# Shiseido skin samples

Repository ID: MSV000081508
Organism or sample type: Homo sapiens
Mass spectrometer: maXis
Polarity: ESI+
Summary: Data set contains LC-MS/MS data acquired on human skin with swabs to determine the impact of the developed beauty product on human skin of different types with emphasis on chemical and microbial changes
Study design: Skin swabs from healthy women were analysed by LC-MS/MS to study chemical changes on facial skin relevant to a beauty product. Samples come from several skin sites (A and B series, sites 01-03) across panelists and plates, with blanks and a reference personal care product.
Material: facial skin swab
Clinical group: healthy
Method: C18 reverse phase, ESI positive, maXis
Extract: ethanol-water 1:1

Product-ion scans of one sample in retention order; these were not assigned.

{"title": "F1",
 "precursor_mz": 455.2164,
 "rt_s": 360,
 "mz_values": [455.214,296.843,133.087,400.196,396.275,341.816,377.233,366.234,383.460,243.864],
 "intensity_values": [100,14,13,13,13,12,12,11,11,11]}

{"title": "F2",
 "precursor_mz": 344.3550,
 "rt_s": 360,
 "mz_values": [344.351,224.127,283.259,239.035,162.084,326.857,102.051,221.082,106.085,327.873],
 "intensity_values": [100,10,10,9,8,8,8,7,7,7]}

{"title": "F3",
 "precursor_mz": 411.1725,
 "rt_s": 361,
 "mz_values": [411.170,368.874,393.157,241.152,313.204,409.262,329.390,305.196,345.163,271.844],
 "intensity_values": [100,40,37,30,25,25,24,22,22,20]}

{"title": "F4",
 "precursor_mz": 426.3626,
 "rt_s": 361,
 "mz_values": [322.308,314.882,292.899,259.163,374.049,392.270,329.878,407.853,281.893,330.028],
 "intensity_values": [100,29,25,25,20,19,18,18,18,18]}

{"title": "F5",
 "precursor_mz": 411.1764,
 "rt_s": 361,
 "mz_values": [411.173,331.217,393.161,243.171,305.203,261.171,400.373,279.188,313.225,241.150],
 "intensity_values": [100,32,29,14,13,10,7,7,6,5]}

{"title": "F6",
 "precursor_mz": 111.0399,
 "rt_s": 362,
 "mz_values": [88.024,91.027,79.016,97.027,92.943],
 "intensity_values": [100,31,25,23,17]}

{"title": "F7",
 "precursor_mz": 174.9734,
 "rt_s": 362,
 "mz_values": [164.959,156.945,119.959,150.051,106.898],
 "intensity_values": [100,89,74,37,18]}

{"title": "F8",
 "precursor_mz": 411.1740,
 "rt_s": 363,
 "mz_values": [411.173,382.863,393.164,331.229,380.826,341.908,281.902,294.248,388.263,381.211],
 "intensity_values": [100,21,19,18,16,16,15,14,14,13]}

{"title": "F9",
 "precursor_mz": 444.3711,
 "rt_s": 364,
 "mz_values": [444.369,283.260,85.030,426.004,433.837,418.038,432.166,321.847,160.992,397.307],
 "intensity_values": [100,14,13,10,10,8,7,7,7,7]}

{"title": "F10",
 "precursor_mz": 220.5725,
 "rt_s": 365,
 "mz_values": [105.034,179.012,172.911,215.019,195.909,191.180,118.090,200.949,151.965,161.120],
 "intensity_values": [100,51,37,34,25,24,24,23,22,17]}

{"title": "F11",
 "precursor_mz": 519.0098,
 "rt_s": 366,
 "mz_values": [507.497,498.491,498.522,451.497,321.933,480.480,399.812,247.933,240.105,371.238],
 "intensity_values": [100,27,26,20,18,18,17,17,16,16]}

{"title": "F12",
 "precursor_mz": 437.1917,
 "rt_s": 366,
 "mz_values": [437.187,419.174,420.184,401.168,365.146,261.170,375.244,402.178,225.154,421.177],
 "intensity_values": [100,81,14,11,9,8,8,8,7,7]}

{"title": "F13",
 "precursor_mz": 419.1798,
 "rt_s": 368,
 "mz_values": [419.177,365.143,383.159,401.164,341.265,258.999,277.008,222.970,240.980,411.034],
 "intensity_values": [100,10,9,9,8,6,5,5,4,4]}

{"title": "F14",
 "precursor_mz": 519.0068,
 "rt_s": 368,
 "mz_values": [507.500,498.513,516.398,321.927,501.126,519.008,305.200,432.308,464.298,406.966],
 "intensity_values": [100,32,25,25,25,23,22,21,21,20]}

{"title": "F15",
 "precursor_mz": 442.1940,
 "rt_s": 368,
 "mz_values": [442.195,419.176,437.190,438.190,424.193,277.005,421.189,295.019,423.172,152.070],
 "intensity_values": [100,99,61,40,18,17,16,16,16,16]}

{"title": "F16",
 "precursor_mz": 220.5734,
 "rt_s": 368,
 "mz_values": [105.035,215.020,163.076,200.941,216.027,212.919,149.062,180.007],
 "intensity_values": [100,66,26,26,24,21,20,15]}

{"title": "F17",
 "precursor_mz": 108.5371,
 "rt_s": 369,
 "mz_values": [97.030,88.023,89.954],
 "intensity_values": [100,96,56]}

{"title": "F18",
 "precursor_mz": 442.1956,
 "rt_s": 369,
 "mz_values": [419.179,437.189,442.192,401.168,438.187,365.152,383.158,420.172,423.174,263.998],
 "intensity_values": [100,100,59,42,33,24,23,19,18,16]}

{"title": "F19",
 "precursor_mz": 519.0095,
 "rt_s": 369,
 "mz_values": [507.495,498.491,516.412,507.993,509.938,395.486,510.009,458.819,321.923,189.190],
 "intensity_values": [100,90,36,33,29,28,21,20,18,16]}

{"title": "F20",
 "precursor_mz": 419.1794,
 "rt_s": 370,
 "mz_values": [419.175,401.164,365.142,341.266,277.004,383.157,384.154,222.968,366.151,240.980],
 "intensity_values": [100,15,14,12,10,9,6,5,4,4]}

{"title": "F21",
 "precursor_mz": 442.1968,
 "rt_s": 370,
 "mz_values": [437.187,442.195,419.178,420.177,438.194,365.143,277.006,401.176,366.146,383.159],
 "intensity_values": [100,98,75,35,20,20,18,18,16,14]}

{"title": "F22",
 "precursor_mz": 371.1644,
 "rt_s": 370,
 "mz_values": [371.162,193.952,247.065,343.249,190.953,363.197,172.942,292.909,360.196,349.911],
 "intensity_values": [100,28,27,24,24,23,23,23,23,21]}

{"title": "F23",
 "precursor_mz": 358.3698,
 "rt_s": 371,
 "mz_values": [358.367,340.357,262.915,244.924,312.827,253.888,346.037,338.033,223.846,240.940],
 "intensity_values": [100,16,12,9,7,7,6,5,5,5]}

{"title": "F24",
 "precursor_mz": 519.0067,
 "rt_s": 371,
 "mz_values": [507.497,498.489,516.503,480.477,371.166,508.009,250.907,329.977,519.004,144.075],
 "intensity_values": [100,54,24,19,16,16,15,13,13,12]}

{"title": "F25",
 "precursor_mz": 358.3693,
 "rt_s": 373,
 "mz_values": [358.366,340.358,259.132,338.861,161.000,201.122,280.904,296.985,245.064,330.909],
 "intensity_values": [100,38,17,17,15,15,14,12,12,11]}

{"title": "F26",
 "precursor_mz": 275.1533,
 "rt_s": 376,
 "mz_values": [275.152,257.141,239.127,212.918,258.844,262.047,219.116,240.129,217.117,206.998],
 "intensity_values": [100,29,14,13,12,11,10,10,10,9]}

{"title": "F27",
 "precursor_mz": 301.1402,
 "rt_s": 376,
 "mz_values": [301.136,224.997,275.137,293.162,244.145,257.140,136.046,189.120,210.052,212.917],
 "intensity_values": [100,26,25,22,19,19,19,18,18,17]}

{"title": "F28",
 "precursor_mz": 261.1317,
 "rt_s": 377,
 "mz_values": [261.131,173.132,242.915],
 "intensity_values": [100,9,8]}

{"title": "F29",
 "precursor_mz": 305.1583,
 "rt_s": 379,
 "mz_values": [305.155,207.021,113.060,215.123,211.211],
 "intensity_values": [100,9,9,9,8]}

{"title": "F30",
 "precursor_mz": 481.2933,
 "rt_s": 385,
 "mz_values": [479.283,481.293,233.070,175.095,392.841,399.122,168.077,189.045,464.932,277.093],
 "intensity_values": [100,68,40,18,17,17,17,17,17,17]}

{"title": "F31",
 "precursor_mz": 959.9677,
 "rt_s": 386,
 "mz_values": [959.968,713.260,888.587,223.154,169.081,787.107,880.603,843.065,847.272,405.084],
 "intensity_values": [100,20,16,15,14,12,12,11,11,10]}

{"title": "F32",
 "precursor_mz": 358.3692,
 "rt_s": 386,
 "mz_values": [358.370,262.918,215.894,193.945,340.361,273.154,312.894,303.199,271.929,147.115],
 "intensity_values": [100,11,7,6,5,4,4,4,4,4]}

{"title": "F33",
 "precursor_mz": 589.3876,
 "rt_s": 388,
 "mz_values": [587.411,564.830,564.327,133.087,556.846,556.346,189.044,207.057,283.181,251.085],
 "intensity_values": [100,81,74,60,50,36,34,33,30,30]}

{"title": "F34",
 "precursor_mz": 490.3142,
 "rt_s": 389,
 "mz_values": [490.310,487.806,487.304,488.308,488.803,134.091,177.114,479.328,178.114,89.061],
 "intensity_values": [100,10,9,8,5,4,3,2,2,2]}

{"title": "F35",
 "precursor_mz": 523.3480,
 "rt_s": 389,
 "mz_values": [498.290,89.062,498.797,133.087,476.281,507.503,499.299,233.071,436.851,508.011],
 "intensity_values": [100,45,43,41,37,36,32,28,20,18]}

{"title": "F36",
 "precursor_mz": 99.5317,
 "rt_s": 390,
 "mz_values": [88.024,79.018,97.030,97.068],
 "intensity_values": [100,62,57,13]}

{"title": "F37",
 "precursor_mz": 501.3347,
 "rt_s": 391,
 "mz_values": [476.280,133.086,251.080,476.795,233.068,289.161,333.192,499.299,85.101,468.291],
 "intensity_values": [100,52,46,37,34,30,27,25,24,23]}

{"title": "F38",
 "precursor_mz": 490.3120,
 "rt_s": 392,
 "mz_values": [490.309,487.354,488.365,428.837,487.798,487.297,283.165,466.250,464.754,191.080],
 "intensity_values": [100,21,11,10,10,10,9,7,7,6]}

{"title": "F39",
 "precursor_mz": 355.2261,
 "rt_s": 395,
 "mz_values": [355.223,333.213,189.044,233.075,277.096,251.077,311.198,207.055,261.170,338.868],
 "intensity_values": [100,9,6,5,4,3,3,2,2,2]}

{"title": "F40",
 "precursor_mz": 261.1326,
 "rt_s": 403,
 "mz_values": [261.129,152.994,230.928,232.963,118.084,243.952],
 "intensity_values": [100,11,6,6,6,5]}

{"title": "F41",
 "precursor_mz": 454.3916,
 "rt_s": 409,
 "mz_values": [454.389,413.223,365.121,339.228,297.685,369.876,279.935,374.864,399.183,95.085],
 "intensity_values": [100,12,12,11,10,10,9,9,9,9]}

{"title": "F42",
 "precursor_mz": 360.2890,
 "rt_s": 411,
 "mz_values": [360.288,236.902,312.893,226.895,277.866,117.074,280.935,344.170,88.068,258.905],
 "intensity_values": [100,10,9,8,8,7,7,6,6,6]}

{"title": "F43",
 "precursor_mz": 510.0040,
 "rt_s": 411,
 "mz_values": [507.491,498.496,499.005,496.279,395.980,478.870,275.137,281.245,413.760,498.418],
 "intensity_values": [100,43,36,28,25,24,24,23,23,23]}

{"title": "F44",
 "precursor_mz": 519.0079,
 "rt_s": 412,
 "mz_values": [507.500,517.364,89.060,516.344,361.388,511.150,285.970,491.267,143.064,498.490],
 "intensity_values": [100,61,21,20,20,18,17,17,17,16]}

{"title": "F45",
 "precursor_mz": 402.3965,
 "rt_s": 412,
 "mz_values": [402.394,340.354,341.355,400.314,191.143,234.105,314.346,307.862,239.239,341.252],
 "intensity_values": [100,11,4,4,3,3,3,2,2,2]}

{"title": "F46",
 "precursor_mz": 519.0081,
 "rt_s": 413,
 "mz_values": [233.069,498.492,133.085,297.172,517.366,516.504,197.083,508.508,89.065,484.455],
 "intensity_values": [100,85,79,57,54,50,48,46,46,43]}

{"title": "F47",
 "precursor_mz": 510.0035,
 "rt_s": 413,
 "mz_values": [507.501,498.493,233.075,461.146,507.291,498.984,452.875,454.836,109.099,133.088],
 "intensity_values": [100,51,46,44,40,39,39,34,30,30]}

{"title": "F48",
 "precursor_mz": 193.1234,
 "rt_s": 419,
 "mz_values": [174.971,163.613,190.622,123.114,96.086,163.600,142.570],
 "intensity_values": [100,34,26,24,22,17,5]}

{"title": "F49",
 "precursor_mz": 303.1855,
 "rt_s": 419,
 "mz_values": [303.186,285.173,267.161,183.074,286.821,286.182,197.079,145.096,209.074],
 "intensity_values": [100,14,11,8,7,6,6,6,2]}

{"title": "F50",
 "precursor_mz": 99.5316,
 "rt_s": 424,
 "mz_values": [88.023,79.018,78.988,90.902],
 "intensity_values": [100,44,35,12]}

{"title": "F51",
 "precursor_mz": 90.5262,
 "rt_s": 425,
 "mz_values": [88.023,88.522],
 "intensity_values": [100,37]}

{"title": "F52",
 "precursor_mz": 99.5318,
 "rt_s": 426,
 "mz_values": [88.021,97.030,82.018],
 "intensity_values": [100,73,22]}

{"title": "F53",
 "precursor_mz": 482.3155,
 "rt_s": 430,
 "mz_values": [482.309,89.060,283.266,166.099,286.146,479.321,402.479,191.176,262.920,325.331],
 "intensity_values": [100,30,28,25,24,23,22,21,20,19]}

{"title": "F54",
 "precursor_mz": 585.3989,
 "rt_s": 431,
 "mz_values": [585.394,233.061,425.792,391.160,394.316,536.804,183.062,312.299,312.182,272.880],
 "intensity_values": [100,11,7,6,6,6,6,6,6,6]}

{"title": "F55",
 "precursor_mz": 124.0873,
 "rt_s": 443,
 "mz_values": [124.086,123.965,124.041],
 "intensity_values": [100,11,10]}

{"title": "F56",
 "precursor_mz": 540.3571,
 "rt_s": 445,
 "mz_values": [540.358,507.498,502.076,418.472,437.832,231.128,311.297,288.085,133.085,469.334],
 "intensity_values": [100,34,25,21,20,20,18,17,16,16]}

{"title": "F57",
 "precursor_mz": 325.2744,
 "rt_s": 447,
 "mz_values": [325.274,308.209,246.851,303.106,308.921,307.189,311.315],
 "intensity_values": [100,26,25,18,18,17,6]}

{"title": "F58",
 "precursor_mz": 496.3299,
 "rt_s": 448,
 "mz_values": [251.080,360.914,389.859,453.322,442.539,133.087,407.867,117.094,231.922,459.781],
 "intensity_values": [100,95,80,80,74,70,70,66,66,63]}

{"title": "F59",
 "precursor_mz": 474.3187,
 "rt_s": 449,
 "mz_values": [251.046,363.177,471.369,472.362,332.195,297.277,169.063,396.225,387.200,319.159],
 "intensity_values": [100,62,60,41,35,32,32,30,27,27]}

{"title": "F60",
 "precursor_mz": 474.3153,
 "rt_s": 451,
 "mz_values": [472.363,471.359,472.291,251.047,474.318,363.174,309.281,308.223,472.796,407.283],
 "intensity_values": [100,98,74,56,54,41,38,32,29,28]}

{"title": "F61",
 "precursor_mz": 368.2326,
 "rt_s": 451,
 "mz_values": [368.233,233.071,303.015,323.851,202.106,239.237,283.270,322.311,366.317,349.256],
 "intensity_values": [100,67,65,58,53,53,52,52,42,42]}

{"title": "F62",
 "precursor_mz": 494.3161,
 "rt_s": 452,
 "mz_values": [494.310,101.060,291.888,205.087,274.896,331.213,217.930,121.099,374.818,408.368],
 "intensity_values": [100,25,20,18,18,18,17,17,16,16]}

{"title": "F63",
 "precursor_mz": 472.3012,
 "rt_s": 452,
 "mz_values": [472.299,462.020,218.105,123.094,457.236,309.275,89.059,469.304,271.923,393.215],
 "intensity_values": [100,19,15,15,14,13,13,12,11,11]}

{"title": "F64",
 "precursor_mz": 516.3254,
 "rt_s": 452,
 "mz_values": [498.796,507.474,336.127,263.072,514.330,99.985,147.118,402.851,514.251,210.122],
 "intensity_values": [100,87,75,71,69,67,67,60,59,57]}

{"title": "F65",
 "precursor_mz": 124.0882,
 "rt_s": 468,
 "mz_values": [124.087,124.034,124.117],
 "intensity_values": [100,4,3]}

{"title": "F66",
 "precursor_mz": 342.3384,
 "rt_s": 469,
 "mz_values": [342.339,297.164,311.286,240.227,290.907,289.225],
 "intensity_values": [100,13,13,12,10,9]}

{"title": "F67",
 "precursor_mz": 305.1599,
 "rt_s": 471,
 "mz_values": [305.156,287.189,245.034,297.108,271.235],
 "intensity_values": [100,18,11,6,4]}

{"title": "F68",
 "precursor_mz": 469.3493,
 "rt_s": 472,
 "mz_values": [469.351,187.147,360.861,408.337,282.836,324.163,215.178,405.754,461.770,449.343],
 "intensity_values": [100,14,9,9,8,7,7,7,7,6]}

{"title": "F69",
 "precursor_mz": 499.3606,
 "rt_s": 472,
 "mz_values": [499.358,455.910,179.002,443.370,212.128,220.990,463.378,308.295,360.851,338.875],
 "intensity_values": [100,7,6,6,5,5,4,4,4,3]}

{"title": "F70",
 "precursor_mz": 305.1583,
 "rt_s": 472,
 "mz_values": [305.157,226.143,245.071,239.235],
 "intensity_values": [100,7,7,3]}

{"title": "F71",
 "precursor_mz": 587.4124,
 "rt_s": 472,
 "mz_values": [587.418,401.710,379.271,551.039,464.286,270.976,233.067,309.212,528.784,295.256],
 "intensity_values": [100,20,18,18,15,15,15,14,13,12]}

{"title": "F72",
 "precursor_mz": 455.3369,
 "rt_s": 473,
 "mz_values": [455.333,125.061,287.183,295.237,453.308,360.827,137.130,388.915,417.250,385.232],
 "intensity_values": [100,12,11,10,9,8,8,7,7,7]}

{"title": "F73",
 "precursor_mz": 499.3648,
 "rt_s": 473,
 "mz_values": [499.359,497.372,462.794,477.263,458.382,385.233,344.843,390.850,461.820,410.354],
 "intensity_values": [100,22,15,15,13,13,11,10,10,9]}

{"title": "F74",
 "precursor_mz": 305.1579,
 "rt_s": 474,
 "mz_values": [305.158,303.177,207.136,303.149,263.900,285.275,200.925,252.879],
 "intensity_values": [100,10,8,8,8,7,6,2]}

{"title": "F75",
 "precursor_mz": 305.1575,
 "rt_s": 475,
 "mz_values": [305.159,161.079,286.807,175.046,303.142,251.086,216.062],
 "intensity_values": [100,15,14,14,12,5,4]}

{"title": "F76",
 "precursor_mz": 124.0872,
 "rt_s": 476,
 "mz_values": [124.088,83.060],
 "intensity_values": [100,11]}

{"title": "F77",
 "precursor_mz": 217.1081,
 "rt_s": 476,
 "mz_values": [217.105,175.970,159.094,138.956],
 "intensity_values": [100,16,13,4]}

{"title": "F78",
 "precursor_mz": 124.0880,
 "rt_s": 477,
 "mz_values": [124.089,99.633],
 "intensity_values": [100,3]}

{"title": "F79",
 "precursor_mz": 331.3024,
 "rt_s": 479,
 "mz_values": [331.304,313.293,253.288,184.862,208.128,294.908,308.855,270.850,315.184,311.148],
 "intensity_values": [100,47,32,28,28,24,20,16,14,11]}

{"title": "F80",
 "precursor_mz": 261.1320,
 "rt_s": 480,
 "mz_values": [261.132,140.066,235.899,203.890],
 "intensity_values": [100,21,17,11]}

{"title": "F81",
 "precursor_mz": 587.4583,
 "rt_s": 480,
 "mz_values": [587.458,327.308,443.532,585.414,89.060,133.972,569.786,570.019,577.351,526.284],
 "intensity_values": [100,8,8,7,7,7,6,6,5,5]}

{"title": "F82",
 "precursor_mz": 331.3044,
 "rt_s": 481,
 "mz_values": [331.301,100.065,132.095,302.828,314.297,315.917,272.170,286.089,307.865,329.239],
 "intensity_values": [100,21,19,17,17,15,15,14,12,12]}

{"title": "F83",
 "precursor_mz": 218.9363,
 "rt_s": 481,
 "mz_values": [200.930,217.097],
 "intensity_values": [100,80]}

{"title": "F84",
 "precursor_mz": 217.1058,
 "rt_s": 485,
 "mz_values": [217.103,200.964,175.965,105.028,189.041],
 "intensity_values": [100,24,21,15,14]}

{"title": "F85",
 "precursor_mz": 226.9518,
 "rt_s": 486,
 "mz_values": [90.978,159.063,158.968,167.178,114.954,161.962,174.946],
 "intensity_values": [100,31,25,23,22,14,4]}

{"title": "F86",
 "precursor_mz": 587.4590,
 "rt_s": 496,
 "mz_values": [333.166,554.378,319.805,585.419,584.952,375.234,334.246,550.884,300.884,410.781],
 "intensity_values": [100,71,52,51,47,44,41,41,40,32]}

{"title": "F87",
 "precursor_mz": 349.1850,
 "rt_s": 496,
 "mz_values": [349.185,331.309,282.873,347.202,273.840,332.308],
 "intensity_values": [100,66,21,16,14,10]}

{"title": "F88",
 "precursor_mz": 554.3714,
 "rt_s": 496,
 "mz_values": [554.367,525.948,184.886,527.969,248.233,303.840,322.871,534.686,551.460,552.370],
 "intensity_values": [100,50,49,48,47,46,40,40,39,38]}

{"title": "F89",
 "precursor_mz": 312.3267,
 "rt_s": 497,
 "mz_values": [98.103,289.930,157.004,269.142,242.236,293.013,252.882,245.117,213.209],
 "intensity_values": [100,100,90,71,68,62,59,50,38]}

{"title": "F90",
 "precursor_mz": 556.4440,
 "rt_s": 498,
 "mz_values": [556.436,308.221,319.272,554.418,536.788,105.069,260.207,236.246,307.212,334.275],
 "intensity_values": [100,33,23,20,17,17,17,16,16,16]}

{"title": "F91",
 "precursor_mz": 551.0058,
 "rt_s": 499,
 "mz_values": [549.454,95.015,342.860,528.005,268.927,205.104,536.727,498.808,538.497,489.050],
 "intensity_values": [100,52,51,43,42,37,37,36,36,31]}

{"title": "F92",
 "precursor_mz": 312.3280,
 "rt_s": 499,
 "mz_values": [216.860,162.904,294.905,310.309,294.243,288.891],
 "intensity_values": [100,89,67,54,53,16]}

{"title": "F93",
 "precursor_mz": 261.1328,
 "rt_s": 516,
 "mz_values": [261.133,243.881,217.119],
 "intensity_values": [100,11,11]}

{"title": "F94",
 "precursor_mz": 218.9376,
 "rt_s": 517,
 "mz_values": [200.926,218.936,189.063],
 "intensity_values": [100,66,5]}

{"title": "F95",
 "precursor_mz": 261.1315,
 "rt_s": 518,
 "mz_values": [261.132,220.181,238.911,161.089],
 "intensity_values": [100,9,4,2]}

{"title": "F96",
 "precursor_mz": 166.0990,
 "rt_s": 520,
 "mz_values": [166.100,124.087],
 "intensity_values": [100,42]}

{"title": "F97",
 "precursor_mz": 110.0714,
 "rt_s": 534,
 "mz_values": [110.069,109.079],
 "intensity_values": [100,19]}

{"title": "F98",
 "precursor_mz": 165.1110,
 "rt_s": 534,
 "mz_values": [124.088,165.111,148.093,123.077],
 "intensity_values": [100,36,18,11]}

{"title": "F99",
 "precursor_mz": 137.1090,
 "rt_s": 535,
 "mz_values": [137.106,120.048],
 "intensity_values": [100,23]}

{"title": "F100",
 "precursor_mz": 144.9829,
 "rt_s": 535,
 "mz_values": [144.980,121.966,103.955],
 "intensity_values": [100,92,21]}
